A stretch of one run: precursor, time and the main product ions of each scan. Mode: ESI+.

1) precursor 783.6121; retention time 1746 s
318.220,22; 409.958,29; 417.164,34; 447.837,25; 495.113,25; 513.472,22; 655.429,40; 657.441,28; 746.955,23; 765.433,100

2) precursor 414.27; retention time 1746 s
301.111,100; 302.043,46; 354.280,15; 368.175,14; 370.229,15; 371.191,41; 372.213,26; 386.140,16; 396.191,69; 397.194,33

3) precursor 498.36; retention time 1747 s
228.118,7; 388.001,10; 438.272,100; 439.142,11; 453.183,13; 454.110,15; 455.178,17; 462.433,9; 480.180,55; 481.367,23

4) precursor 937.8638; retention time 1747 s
417.282,100; 431.230,76; 435.357,32; 448.984,35; 501.111,38; 545.273,33; 642.390,30; 702.317,30; 870.203,36; 920.478,37

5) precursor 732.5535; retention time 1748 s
476.439,30; 519.745,29; 652.375,18; 672.009,17; 686.496,19; 687.407,19; 688.833,22; 696.379,18; 713.577,46; 714.465,100

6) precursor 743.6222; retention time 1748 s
370.344,17; 483.130,18; 576.906,16; 603.450,16; 616.370,21; 617.576,33; 698.165,26; 708.337,42; 726.285,100; 727.143,51

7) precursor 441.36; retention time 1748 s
381.217,17; 382.064,12; 396.258,11; 397.240,48; 399.099,13; 406.158,12; 413.046,17; 414.121,16; 423.298,100; 424.116,51

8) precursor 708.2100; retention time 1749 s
423.236,10; 502.252,9; 507.241,8; 520.277,9; 587.306,7; 607.302,11; 663.278,100; 664.288,18; 689.270,11; 690.388,16

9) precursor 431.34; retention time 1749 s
359.057,6; 371.239,9; 372.206,6; 373.096,6; 385.220,5; 387.106,12; 388.337,5; 395.267,8; 413.231,100; 414.234,19

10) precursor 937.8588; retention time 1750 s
360.234,25; 489.031,28; 529.175,21; 601.396,26; 620.241,24; 637.133,22; 640.485,25; 840.478,30; 859.604,19; 919.433,100

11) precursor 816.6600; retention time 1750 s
457.276,7; 466.420,9; 578.441,10; 620.249,9; 726.460,24; 758.274,100; 774.107,15; 776.205,7; 780.503,7; 798.547,20

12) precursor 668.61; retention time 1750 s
320.262,32; 508.087,33; 596.337,38; 597.481,56; 607.259,29; 624.321,66; 625.295,46; 632.404,30; 650.435,100; 651.313,36

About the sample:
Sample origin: Ircinia campana
Acquired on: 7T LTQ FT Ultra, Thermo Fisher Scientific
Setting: near-shore hard bottom reef
Method: reverse phase LC, positive ESI, FT-ICR
Material: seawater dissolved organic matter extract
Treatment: exhalent seawater
Data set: MetaboLights MTBLS281 - GNPS Sponge exhalent seawater contains a unique chemical profile of dissolved organic matter
